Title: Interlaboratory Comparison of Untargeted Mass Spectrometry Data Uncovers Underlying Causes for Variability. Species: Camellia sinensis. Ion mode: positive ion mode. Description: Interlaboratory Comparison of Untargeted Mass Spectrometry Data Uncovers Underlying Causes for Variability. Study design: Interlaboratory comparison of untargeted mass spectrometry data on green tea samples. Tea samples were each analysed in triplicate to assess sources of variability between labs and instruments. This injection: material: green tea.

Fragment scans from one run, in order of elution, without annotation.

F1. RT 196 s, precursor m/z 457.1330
105.035 : 2, 111.046 : 2, 123.044 : 100, 124.050 : 10, 137.060 : 2, 139.040 : 88, 140.042 : 8, 140.050 : 3, 147.045 : 3, 151.039 : 20, 153.020 : 5, 167.035 : 48, 168.039 : 4, 184.074 : 3, 231.032 : 2, 273.078 : 14, 274.081 : 3, 289.067 : 5, 291.074 : 3, 291.092 : 2, 301.073 : 2, 306.065 : 2

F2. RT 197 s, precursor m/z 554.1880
72.045 : 3, 123.046 : 1, 139.039 : 2, 153.019 : 2, 189.054 : 1, 205.016 : 1, 205.051 : 9, 206.046 : 2, 238.072 : 3, 250.075 : 1, 250.108 : 100, 251.111 : 13, 252.118 : 1, 262.108 : 16, 263.105 : 3, 278.111 : 1, 311.092 : 1, 339.076 : 2, 342.106 : 2, 384.145 : 10, 385.148 : 4, 402.158 : 3

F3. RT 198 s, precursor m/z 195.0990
72.937 : 4, 91.054 : 3, 93.070 : 7, 95.050 : 3, 105.070 : 4, 107.086 : 27, 109.103 : 3, 113.965 : 15, 119.085 : 4, 121.066 : 4, 133.102 : 30, 134.105 : 3, 135.118 : 43, 136.122 : 5, 137.060 : 3, 137.096 : 3, 138.067 : 25, 151.113 : 5, 161.097 : 34, 162.101 : 3, 179.107 : 100, 180.112 : 11

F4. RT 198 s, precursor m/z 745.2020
123.045 : 43, 139.039 : 22, 151.039 : 18, 163.039 : 9, 273.078 : 9, 285.077 : 64, 286.083 : 9, 289.070 : 51, 290.074 : 6, 291.086 : 33, 301.070 : 45, 303.086 : 100, 304.088 : 28, 423.105 : 33, 424.108 : 7, 441.116 : 30, 442.123 : 7, 443.100 : 8, 455.097 : 9, 593.111 : 8, 593.137 : 11, 594.137 : 9

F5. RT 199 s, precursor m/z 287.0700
123.044 : 5, 139.040 : 100, 147.042 : 8, 149.059 : 3, 151.041 : 4, 153.017 : 12, 153.050 : 3, 162.032 : 3, 163.039 : 32, 168.918 : 9, 177.053 : 3, 179.074 : 4, 203.034 : 4, 204.981 : 6, 205.050 : 21, 206.937 : 7, 208.954 : 7, 212.940 : 3, 245.045 : 4, 249.052 : 5, 269.079 : 9, 271.064 : 5

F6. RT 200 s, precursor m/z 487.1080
123.046 : 1, 139.040 : 26, 140.043 : 2, 153.019 : 14, 154.022 : 2, 163.040 : 2, 165.057 : 1, 167.035 : 42, 168.038 : 2, 179.035 : 100, 179.068 : 1, 180.039 : 11, 181.041 : 2, 181.054 : 1, 191.034 : 3, 205.050 : 5, 299.056 : 7, 317.067 : 12, 318.068 : 2, 335.081 : 1

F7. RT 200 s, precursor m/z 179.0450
95.977 : 11, 97.969 : 100, 97.994 : 9, 98.962 : 53, 100.933 : 11, 100.956 : 14, 107.091 : 9, 113.963 : 9, 123.045 : 19, 133.030 : 9, 133.101 : 23, 137.059 : 9, 139.002 : 36, 141.961 : 47, 147.043 : 8, 149.059 : 8, 151.045 : 11, 151.075 : 12, 153.089 : 8, 161.096 : 19, 163.041 : 9, 165.022 : 20

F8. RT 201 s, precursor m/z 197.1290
72.938 : 20, 89.941 : 5, 93.072 : 8, 96.961 : 38, 107.086 : 33, 113.964 : 65, 114.946 : 5, 114.966 : 9, 115.965 : 9, 117.935 : 33, 121.066 : 5, 133.102 : 36, 134.102 : 5, 135.117 : 41, 136.118 : 6, 138.063 : 6, 139.069 : 9, 140.953 : 6, 155.975 : 8, 161.097 : 26, 179.106 : 100, 180.112 : 10

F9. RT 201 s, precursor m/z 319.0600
98.977 : 20, 137.059 : 39, 139.040 : 42, 150.066 : 22, 151.037 : 58, 153.016 : 26, 158.994 : 24, 162.987 : 21, 163.986 : 17, 167.031 : 71, 169.053 : 20, 173.026 : 31, 184.158 : 17, 189.056 : 39, 201.077 : 18, 203.065 : 20, 217.053 : 100, 220.938 : 18, 233.048 : 27, 237.046 : 27, 303.042 : 17, 311.127 : 31

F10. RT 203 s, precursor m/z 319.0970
119.049 : 1, 123.045 : 13, 139.039 : 2, 147.044 : 15, 148.048 : 1, 151.040 : 1, 165.019 : 2, 165.055 : 17, 167.035 : 100, 168.039 : 8, 169.042 : 2, 179.035 : 5, 181.052 : 1, 197.044 : 5, 198.042 : 1, 209.046 : 2, 301.072 : 2

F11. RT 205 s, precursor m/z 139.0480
64.001 : 9, 70.012 : 7, 78.034 : 8, 79.019 : 10, 85.008 : 8, 86.006 : 18, 92.052 : 13, 95.048 : 7, 96.964 : 5, 98.962 : 96, 98.985 : 19, 100.075 : 5, 100.958 : 33, 102.013 : 100, 110.058 : 7, 110.071 : 6, 111.043 : 9, 112.022 : 9, 120.024 : 5, 121.028 : 16, 122.005 : 6, 122.027 : 6

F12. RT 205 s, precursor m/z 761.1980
139.039 : 34, 151.038 : 16, 153.016 : 18, 163.039 : 16, 289.070 : 53, 291.079 : 11, 296.137 : 9, 301.070 : 100, 302.076 : 22, 303.087 : 62, 304.091 : 12, 319.086 : 17, 439.101 : 26, 440.110 : 11, 455.103 : 10, 459.096 : 11, 591.133 : 9, 593.120 : 14, 609.120 : 23, 609.148 : 9, 610.125 : 10, 648.127 : 9

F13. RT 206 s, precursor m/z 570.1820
139.042 : 6, 153.018 : 6, 179.033 : 5, 184.069 : 4, 205.050 : 23, 217.048 : 6, 229.046 : 4, 235.060 : 4, 249.077 : 3, 250.108 : 100, 251.110 : 25, 252.115 : 3, 261.071 : 5, 262.106 : 83, 263.111 : 18, 264.113 : 4, 269.072 : 4, 355.082 : 8, 400.138 : 23, 401.150 : 5, 511.086 : 4, 553.107 : 3

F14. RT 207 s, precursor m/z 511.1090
123.044 : 18, 124.054 : 1, 139.040 : 3, 147.044 : 1, 153.019 : 100, 154.022 : 9, 155.025 : 1, 165.056 : 1, 207.030 : 67, 208.034 : 5, 209.035 : 1, 209.077 : 1, 219.027 : 8, 220.034 : 1, 261.078 : 1, 305.068 : 2, 341.065 : 10, 342.073 : 2, 359.075 : 18, 360.089 : 4, 361.079 : 1

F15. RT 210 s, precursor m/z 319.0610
147.045 : 61, 153.015 : 29, 155.105 : 31, 162.972 : 76, 163.039 : 38, 163.986 : 29, 164.928 : 64, 167.028 : 29, 167.039 : 53, 177.057 : 100, 196.253 : 31, 206.995 : 35, 217.040 : 28, 220.087 : 31, 229.853 : 29, 233.004 : 75, 239.031 : 56, 241.993 : 34, 255.023 : 31, 278.101 : 33, 279.059 : 38, 283.203 : 30

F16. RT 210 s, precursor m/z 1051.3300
85.028 : 5, 115.039 : 2, 127.039 : 3, 129.055 : 4, 145.050 : 8, 147.045 : 40, 148.048 : 4, 163.061 : 4, 165.055 : 3, 243.087 : 3, 279.088 : 10, 291.087 : 8, 293.101 : 3, 303.051 : 45, 304.054 : 8, 309.098 : 100, 310.100 : 17, 311.104 : 3, 441.139 : 16, 442.143 : 4, 455.155 : 6, 611.141 : 2

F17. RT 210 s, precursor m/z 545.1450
73.028 : 8, 139.039 : 4, 147.046 : 100, 148.047 : 11, 237.053 : 3, 303.058 : 3, 309.095 : 3, 319.076 : 28, 320.079 : 6, 328.074 : 4, 329.057 : 7, 347.065 : 34, 349.086 : 6, 365.075 : 5, 366.073 : 3, 394.103 : 15, 407.088 : 5, 419.088 : 3, 473.101 : 4, 475.112 : 6, 491.109 : 45, 492.109 : 14

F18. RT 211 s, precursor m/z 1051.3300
85.028 : 4, 129.056 : 4, 145.050 : 11, 147.045 : 40, 147.067 : 2, 148.048 : 2, 163.059 : 4, 165.055 : 4, 243.086 : 3, 279.085 : 10, 279.110 : 4, 291.086 : 9, 293.102 : 3, 303.050 : 53, 304.053 : 9, 309.097 : 100, 310.099 : 18, 311.104 : 4, 441.139 : 17, 442.142 : 4, 455.154 : 5, 611.136 : 3

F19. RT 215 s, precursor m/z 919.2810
85.029 : 8, 97.030 : 2, 127.040 : 6, 129.056 : 6, 145.050 : 23, 147.045 : 59, 148.049 : 6, 163.059 : 9, 165.055 : 3, 179.057 : 3, 273.097 : 3, 275.091 : 2, 291.087 : 15, 292.085 : 3, 293.099 : 3, 303.050 : 50, 304.054 : 9, 309.097 : 100, 310.101 : 19, 311.105 : 2, 455.156 : 8, 611.134 : 3

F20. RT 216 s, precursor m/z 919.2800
85.028 : 10, 127.038 : 6, 129.056 : 3, 133.048 : 4, 145.051 : 17, 147.045 : 46, 147.067 : 5, 148.050 : 6, 163.061 : 5, 165.054 : 2, 179.056 : 3, 291.085 : 20, 292.088 : 3, 293.100 : 4, 303.051 : 47, 304.053 : 11, 309.097 : 100, 310.098 : 18, 311.097 : 4, 455.158 : 8, 456.160 : 4, 465.100 : 3

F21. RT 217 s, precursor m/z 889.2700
85.029 : 6, 129.055 : 8, 147.045 : 67, 147.070 : 3, 148.048 : 8, 165.055 : 5, 225.076 : 2, 243.085 : 2, 261.077 : 3, 279.087 : 10, 291.086 : 11, 293.102 : 4, 303.050 : 54, 304.053 : 9, 309.097 : 100, 310.100 : 17, 311.100 : 3, 441.138 : 11, 442.141 : 2, 455.154 : 5, 587.197 : 4, 611.139 : 2

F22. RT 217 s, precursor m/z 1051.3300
85.029 : 4, 133.049 : 4, 145.049 : 8, 147.044 : 68, 147.068 : 5, 148.049 : 5, 163.057 : 7, 165.051 : 3, 261.073 : 3, 279.081 : 9, 279.097 : 7, 291.086 : 10, 293.103 : 5, 303.051 : 68, 304.052 : 10, 305.056 : 4, 309.098 : 100, 310.103 : 21, 311.104 : 3, 441.140 : 9, 455.161 : 7, 611.137 : 5

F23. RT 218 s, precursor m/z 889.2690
85.028 : 6, 129.056 : 8, 147.045 : 69, 147.065 : 4, 148.048 : 4, 165.056 : 7, 225.077 : 3, 261.074 : 3, 279.086 : 10, 287.053 : 3, 291.086 : 9, 293.101 : 4, 303.050 : 59, 304.054 : 7, 309.097 : 100, 310.100 : 17, 311.106 : 4, 441.140 : 13, 442.143 : 2, 455.157 : 3, 587.199 : 3, 611.135 : 3

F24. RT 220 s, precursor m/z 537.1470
137.061 : 39, 139.042 : 16, 147.045 : 100, 148.047 : 13, 175.075 : 19, 195.101 : 18, 297.111 : 44, 299.131 : 12, 309.117 : 13, 311.127 : 25, 317.136 : 16, 319.075 : 13, 329.057 : 18, 337.144 : 25, 347.064 : 36, 355.154 : 57, 364.093 : 14, 367.158 : 16, 394.105 : 14, 461.195 : 14, 479.204 : 18, 491.118 : 23

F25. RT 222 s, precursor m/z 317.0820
137.062 : 17, 139.002 : 13, 139.039 : 100, 140.042 : 13, 151.039 : 20, 151.065 : 12, 151.947 : 12, 163.041 : 18, 165.015 : 15, 165.055 : 22, 167.034 : 33, 179.032 : 49, 191.028 : 27, 195.074 : 12, 197.934 : 15, 201.029 : 13, 205.052 : 20, 257.115 : 12, 259.079 : 30, 285.114 : 22, 299.058 : 46, 299.101 : 17

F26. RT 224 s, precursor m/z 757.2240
71.049 : 2, 85.029 : 10, 129.054 : 16, 130.061 : 2, 147.045 : 100, 147.066 : 8, 148.048 : 9, 165.054 : 8, 184.075 : 2, 287.044 : 2, 287.056 : 5, 291.086 : 17, 292.091 : 3, 293.096 : 5, 301.072 : 2, 303.051 : 57, 304.053 : 11, 309.097 : 97, 310.101 : 15, 311.104 : 3, 419.120 : 2, 455.153 : 9

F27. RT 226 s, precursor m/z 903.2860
85.030 : 6, 91.040 : 4, 127.042 : 8, 129.054 : 6, 145.051 : 15, 147.046 : 49, 147.067 : 6, 165.052 : 8, 179.049 : 9, 287.057 : 51, 288.060 : 6, 289.066 : 4, 291.091 : 12, 292.090 : 7, 309.098 : 100, 310.091 : 6, 310.104 : 15, 400.104 : 4, 455.156 : 10, 583.116 : 4, 667.625 : 4, 903.283 : 3

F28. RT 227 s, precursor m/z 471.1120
123.045 : 74, 124.048 : 7, 125.050 : 1, 139.039 : 2, 147.044 : 2, 153.019 : 17, 154.030 : 2, 165.055 : 2, 167.034 : 51, 168.038 : 4, 179.035 : 100, 179.077 : 1, 180.037 : 11, 181.048 : 1, 189.060 : 1, 275.059 : 2, 283.048 : 1, 301.072 : 12, 302.070 : 1, 319.081 : 2

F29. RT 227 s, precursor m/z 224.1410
58.065 : 3, 60.081 : 2, 79.056 : 10, 91.054 : 3, 93.071 : 35, 94.073 : 3, 97.969 : 9, 101.951 : 15, 119.048 : 3, 121.065 : 34, 122.068 : 2, 137.967 : 3, 138.969 : 2, 141.960 : 6, 144.912 : 2, 145.929 : 3, 164.070 : 2, 165.055 : 100, 166.058 : 11, 167.067 : 2, 168.062 : 2, 195.040 : 2

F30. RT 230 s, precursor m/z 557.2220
123.041 : 50, 139.040 : 100, 145.049 : 37, 187.073 : 42, 205.058 : 46, 217.140 : 59, 218.032 : 36, 219.146 : 66, 265.052 : 36, 287.115 : 58, 305.209 : 40, 321.062 : 47, 321.117 : 41, 331.092 : 98, 331.106 : 80, 371.023 : 53, 385.132 : 46, 401.081 : 40, 406.141 : 37, 413.111 : 73, 419.096 : 36, 426.187 : 40

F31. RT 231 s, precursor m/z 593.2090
85.029 : 2, 129.055 : 2, 147.045 : 2, 285.076 : 100, 286.080 : 18, 287.084 : 2, 329.066 : 2, 447.128 : 73, 448.133 : 19, 449.131 : 4

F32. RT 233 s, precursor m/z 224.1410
58.066 : 2, 60.080 : 5, 79.055 : 10, 91.054 : 3, 93.071 : 38, 97.104 : 2, 97.969 : 12, 101.950 : 16, 107.084 : 1, 113.965 : 4, 119.047 : 2, 121.065 : 24, 125.095 : 5, 137.964 : 4, 138.970 : 2, 141.933 : 1, 141.957 : 5, 142.974 : 2, 163.071 : 12, 165.055 : 100, 166.057 : 10, 182.958 : 3

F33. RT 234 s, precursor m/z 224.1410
58.066 : 5, 79.054 : 6, 91.055 : 3, 93.071 : 48, 94.073 : 7, 97.969 : 15, 99.970 : 2, 101.952 : 18, 113.966 : 2, 119.049 : 3, 121.065 : 37, 122.073 : 5, 137.966 : 3, 141.936 : 2, 141.959 : 8, 142.978 : 5, 147.044 : 2, 163.075 : 13, 165.055 : 100, 166.059 : 11, 167.059 : 2, 178.127 : 2

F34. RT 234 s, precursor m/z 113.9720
58.063 : 37, 58.071 : 16, 59.069 : 14, 61.066 : 11, 67.047 : 10, 68.060 : 17, 72.934 : 17, 73.001 : 20, 73.041 : 13, 74.005 : 13, 74.097 : 34, 77.040 : 100, 82.888 : 11, 89.042 : 8, 91.049 : 15, 93.000 : 13, 96.075 : 7, 97.075 : 16, 102.052 : 16, 113.970 : 19

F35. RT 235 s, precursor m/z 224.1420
58.064 : 4, 60.082 : 4, 79.053 : 6, 91.053 : 7, 93.070 : 32, 97.969 : 9, 98.971 : 2, 101.950 : 12, 103.052 : 2, 119.050 : 7, 121.066 : 30, 122.071 : 2, 137.965 : 2, 140.964 : 2, 141.955 : 3, 142.964 : 3, 142.979 : 3, 165.055 : 100, 166.058 : 6, 183.085 : 2, 183.959 : 2, 185.057 : 2

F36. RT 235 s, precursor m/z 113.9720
59.065 : 33, 59.073 : 40, 72.942 : 62, 74.095 : 11, 77.036 : 100, 84.966 : 26, 92.002 : 33, 110.936 : 18

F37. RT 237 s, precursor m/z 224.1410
58.065 : 5, 60.082 : 2, 77.039 : 2, 79.056 : 6, 91.055 : 4, 93.070 : 33, 94.074 : 3, 97.969 : 9, 98.966 : 2, 99.971 : 3, 101.951 : 18, 119.048 : 5, 121.065 : 28, 122.069 : 4, 137.966 : 4, 138.976 : 2, 141.937 : 2, 141.959 : 10, 142.975 : 2, 165.056 : 100, 166.058 : 16, 182.964 : 3

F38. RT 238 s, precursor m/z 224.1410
58.064 : 3, 79.055 : 13, 84.956 : 2, 91.053 : 2, 93.071 : 29, 94.073 : 2, 95.085 : 2, 97.969 : 11, 101.950 : 14, 119.049 : 7, 121.066 : 28, 136.048 : 2, 137.963 : 3, 138.973 : 4, 141.957 : 5, 142.976 : 2, 165.055 : 100, 166.049 : 3, 166.059 : 10, 167.066 : 2, 182.958 : 3, 182.968 : 1

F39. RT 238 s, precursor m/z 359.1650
123.045 : 6, 167.072 : 11, 177.055 : 7, 181.082 : 9, 205.080 : 5, 207.027 : 5, 249.121 : 5, 253.085 : 7, 253.127 : 5, 257.103 : 5, 257.127 : 5, 276.995 : 7, 281.115 : 14, 285.120 : 14, 299.131 : 10, 303.086 : 9, 313.109 : 13, 314.116 : 7, 317.138 : 11, 319.062 : 6, 327.122 : 100, 328.132 : 18

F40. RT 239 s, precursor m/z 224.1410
58.066 : 6, 60.081 : 2, 79.054 : 6, 80.056 : 2, 91.055 : 3, 93.071 : 33, 97.969 : 16, 98.965 : 2, 99.967 : 3, 101.951 : 21, 119.049 : 3, 121.066 : 31, 122.067 : 2, 137.963 : 4, 138.971 : 4, 141.939 : 3, 141.959 : 7, 142.975 : 2, 143.962 : 3, 165.055 : 100, 166.059 : 13, 167.072 : 2

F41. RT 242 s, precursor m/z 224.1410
60.081 : 2, 79.055 : 11, 91.057 : 5, 93.071 : 33, 93.095 : 2, 94.074 : 6, 97.969 : 11, 98.972 : 2, 99.970 : 2, 101.949 : 20, 119.045 : 2, 119.053 : 3, 121.065 : 33, 122.070 : 3, 137.967 : 2, 141.936 : 4, 141.960 : 10, 142.979 : 3, 145.931 : 2, 165.055 : 100, 166.059 : 17, 182.962 : 4

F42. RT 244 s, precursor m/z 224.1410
58.066 : 3, 60.081 : 3, 79.051 : 3, 79.058 : 3, 93.071 : 27, 94.071 : 2, 97.971 : 11, 101.951 : 19, 119.052 : 4, 121.065 : 30, 135.081 : 2, 138.971 : 2, 141.936 : 3, 141.960 : 8, 142.975 : 2, 165.056 : 100, 165.082 : 2, 166.060 : 9, 167.071 : 3, 182.967 : 2, 210.145 : 2, 211.126 : 2

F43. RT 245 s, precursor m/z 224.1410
58.066 : 5, 60.081 : 3, 79.055 : 12, 91.056 : 2, 93.070 : 34, 94.072 : 4, 97.970 : 13, 101.952 : 16, 119.051 : 5, 121.067 : 31, 137.964 : 3, 138.973 : 6, 141.933 : 2, 141.941 : 2, 141.959 : 6, 142.977 : 3, 165.055 : 100, 165.099 : 2, 166.059 : 12, 167.072 : 3, 182.963 : 4, 205.048 : 2

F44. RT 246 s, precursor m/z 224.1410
58.067 : 3, 79.055 : 6, 91.056 : 4, 93.071 : 25, 94.074 : 3, 97.970 : 11, 101.941 : 2, 101.949 : 11, 114.947 : 2, 119.049 : 4, 120.053 : 2, 121.065 : 21, 137.966 : 4, 141.932 : 2, 141.961 : 4, 142.975 : 2, 145.976 : 1, 165.056 : 100, 165.089 : 3, 166.053 : 3, 166.063 : 3, 167.068 : 1

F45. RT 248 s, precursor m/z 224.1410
58.065 : 3, 77.037 : 2, 79.055 : 7, 91.057 : 2, 93.071 : 27, 94.074 : 3, 97.969 : 7, 101.950 : 12, 119.048 : 6, 121.065 : 24, 122.068 : 3, 124.084 : 2, 137.966 : 2, 138.963 : 2, 141.936 : 2, 141.959 : 8, 142.980 : 2, 165.055 : 100, 166.058 : 12, 167.061 : 2, 177.057 : 2, 185.120 : 2

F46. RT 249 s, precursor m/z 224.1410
58.065 : 3, 60.081 : 4, 79.054 : 8, 91.052 : 3, 93.071 : 31, 94.074 : 4, 97.945 : 2, 97.969 : 11, 101.950 : 17, 119.049 : 3, 121.066 : 25, 122.069 : 2, 138.970 : 2, 141.959 : 5, 142.977 : 3, 165.055 : 100, 165.083 : 2, 166.053 : 5, 166.064 : 5, 167.068 : 2, 182.962 : 3, 207.098 : 2

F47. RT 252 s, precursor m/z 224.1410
58.064 : 2, 60.081 : 4, 79.053 : 9, 93.070 : 38, 97.969 : 7, 99.968 : 2, 101.951 : 19, 119.048 : 7, 119.086 : 2, 121.066 : 30, 122.072 : 4, 137.961 : 4, 138.971 : 3, 141.935 : 2, 141.959 : 7, 143.964 : 2, 149.024 : 2, 165.055 : 100, 166.060 : 12, 167.068 : 2, 171.099 : 2, 182.963 : 2

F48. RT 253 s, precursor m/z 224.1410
58.067 : 4, 79.053 : 10, 93.071 : 30, 94.074 : 2, 97.101 : 5, 97.969 : 6, 101.951 : 22, 103.054 : 3, 107.086 : 4, 119.049 : 5, 121.066 : 22, 122.066 : 3, 125.098 : 9, 137.964 : 4, 141.956 : 3, 142.942 : 2, 142.979 : 4, 165.055 : 100, 166.058 : 11, 171.102 : 9, 175.073 : 2, 220.256 : 3

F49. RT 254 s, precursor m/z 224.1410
60.080 : 5, 77.038 : 3, 79.054 : 6, 81.073 : 3, 93.069 : 41, 95.087 : 4, 97.969 : 7, 101.952 : 18, 103.052 : 3, 114.948 : 3, 119.050 : 4, 121.066 : 37, 121.101 : 4, 122.069 : 6, 125.097 : 3, 137.964 : 4, 141.958 : 4, 142.982 : 4, 143.115 : 3, 163.112 : 4, 165.055 : 100, 166.060 : 13

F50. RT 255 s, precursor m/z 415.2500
97.101 : 26, 125.098 : 74, 147.048 : 19, 171.101 : 100, 181.048 : 29, 186.144 : 17, 191.070 : 36, 203.178 : 21, 208.072 : 18, 209.120 : 17, 227.127 : 52, 239.171 : 23, 250.114 : 20, 257.079 : 18, 263.090 : 28, 263.105 : 18, 319.096 : 35, 341.163 : 26, 367.123 : 19, 377.343 : 19, 382.211 : 21, 387.142 : 25

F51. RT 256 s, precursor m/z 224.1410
58.065 : 4, 79.054 : 8, 91.053 : 3, 93.071 : 27, 97.969 : 6, 101.951 : 22, 119.051 : 5, 121.066 : 27, 122.069 : 3, 125.058 : 2, 137.966 : 5, 141.961 : 4, 145.097 : 2, 165.055 : 100, 166.055 : 9, 166.071 : 3, 167.055 : 4, 167.070 : 11, 177.054 : 4, 185.071 : 2, 195.054 : 9, 213.067 : 4

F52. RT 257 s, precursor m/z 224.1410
58.061 : 2, 58.069 : 2, 60.082 : 2, 79.055 : 12, 91.054 : 4, 93.071 : 28, 94.073 : 2, 95.049 : 4, 95.078 : 2, 97.968 : 6, 101.951 : 17, 114.949 : 2, 119.050 : 6, 121.065 : 36, 122.070 : 4, 137.965 : 4, 141.937 : 4, 141.957 : 2, 142.979 : 4, 165.055 : 100, 166.060 : 11, 167.062 : 5

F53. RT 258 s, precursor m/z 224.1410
58.062 : 4, 79.054 : 6, 91.055 : 5, 93.071 : 45, 97.968 : 9, 99.970 : 2, 101.950 : 21, 119.049 : 8, 119.964 : 2, 120.054 : 3, 121.066 : 29, 122.069 : 3, 137.966 : 3, 138.975 : 3, 141.959 : 4, 142.973 : 3, 165.055 : 100, 166.060 : 11, 167.057 : 2, 182.960 : 4, 183.142 : 3, 183.159 : 2

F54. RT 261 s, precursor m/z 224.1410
58.066 : 3, 60.081 : 3, 79.055 : 9, 91.055 : 4, 93.071 : 28, 94.072 : 2, 97.967 : 8, 99.967 : 2, 101.950 : 22, 109.100 : 2, 119.047 : 6, 121.066 : 29, 122.072 : 2, 137.966 : 3, 141.935 : 4, 141.961 : 6, 142.975 : 2, 165.055 : 100, 166.052 : 5, 166.063 : 3, 167.074 : 1, 182.963 : 2

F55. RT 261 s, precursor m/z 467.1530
103.056 : 3, 123.043 : 2, 131.050 : 84, 132.054 : 5, 147.047 : 2, 149.060 : 2, 153.019 : 3, 163.039 : 100, 164.042 : 11, 165.058 : 7, 177.058 : 2, 181.054 : 2, 227.129 : 2, 287.089 : 14, 288.088 : 2, 288.102 : 2, 299.091 : 5, 317.100 : 12, 318.102 : 2, 319.081 : 52, 320.085 : 9, 321.088 : 4

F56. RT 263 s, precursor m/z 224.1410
58.065 : 4, 60.082 : 4, 79.054 : 3, 93.071 : 27, 97.969 : 8, 101.950 : 24, 119.049 : 7, 120.055 : 2, 121.065 : 29, 122.069 : 3, 141.934 : 7, 141.959 : 8, 142.956 : 1, 142.976 : 4, 145.099 : 1, 165.055 : 100, 166.058 : 13, 167.070 : 2, 179.117 : 2, 182.961 : 2, 183.133 : 2, 189.069 : 1

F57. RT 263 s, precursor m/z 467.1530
81.029 : 6, 123.038 : 9, 131.049 : 100, 132.056 : 6, 133.104 : 7, 153.018 : 7, 163.038 : 97, 164.042 : 20, 287.081 : 9, 287.098 : 10, 292.090 : 7, 302.921 : 6, 317.096 : 9, 317.225 : 6, 319.081 : 80, 319.104 : 9, 320.085 : 14, 321.053 : 8, 333.090 : 6, 385.162 : 6, 391.111 : 7, 426.238 : 6

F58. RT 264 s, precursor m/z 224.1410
58.066 : 2, 60.082 : 2, 77.040 : 2, 79.055 : 5, 91.056 : 5, 93.071 : 32, 97.970 : 8, 99.970 : 2, 100.932 : 2, 101.950 : 16, 119.051 : 4, 121.066 : 29, 122.071 : 2, 135.116 : 2, 141.960 : 4, 142.981 : 4, 144.001 : 2, 165.056 : 100, 166.058 : 8, 167.073 : 2, 179.108 : 4, 182.964 : 2

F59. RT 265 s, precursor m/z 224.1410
58.063 : 3, 60.080 : 3, 79.054 : 7, 91.057 : 4, 93.070 : 29, 94.073 : 3, 97.967 : 9, 98.973 : 2, 99.970 : 2, 101.950 : 19, 119.049 : 6, 121.065 : 29, 122.065 : 2, 137.961 : 2, 141.956 : 7, 147.045 : 3, 151.134 : 2, 165.055 : 100, 166.057 : 10, 167.070 : 6, 167.090 : 2, 182.964 : 3

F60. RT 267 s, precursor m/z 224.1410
58.064 : 2, 60.080 : 3, 79.055 : 9, 91.054 : 3, 93.071 : 31, 94.072 : 4, 97.100 : 2, 97.969 : 7, 99.971 : 2, 101.950 : 19, 119.051 : 2, 121.065 : 28, 122.071 : 3, 138.975 : 3, 141.951 : 2, 141.963 : 3, 142.975 : 2, 165.055 : 100, 166.059 : 10, 167.067 : 3, 182.957 : 1, 182.969 : 2

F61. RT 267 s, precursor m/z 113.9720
58.066 : 27, 59.071 : 56, 70.063 : 68, 74.005 : 15, 77.038 : 100, 82.926 : 15, 89.038 : 86, 91.060 : 19, 100.993 : 23

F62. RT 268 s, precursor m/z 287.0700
58.950 : 14, 59.003 : 17, 83.086 : 15, 112.001 : 15, 121.099 : 21, 123.042 : 31, 139.041 : 100, 147.045 : 15, 165.054 : 15, 167.106 : 19, 168.917 : 25, 175.119 : 19, 191.044 : 15, 202.163 : 22, 206.050 : 16, 209.082 : 21, 229.132 : 33, 233.297 : 17, 248.172 : 23, 249.046 : 21, 257.129 : 49, 273.183 : 16

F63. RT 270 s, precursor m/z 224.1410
58.067 : 4, 79.053 : 8, 93.071 : 32, 94.073 : 7, 97.970 : 12, 101.950 : 21, 101.959 : 4, 109.101 : 2, 121.065 : 27, 122.066 : 3, 125.094 : 3, 137.966 : 3, 141.938 : 4, 141.959 : 5, 142.977 : 9, 154.050 : 4, 165.055 : 100, 166.057 : 10, 166.069 : 4, 167.065 : 4, 182.962 : 2, 211.065 : 2
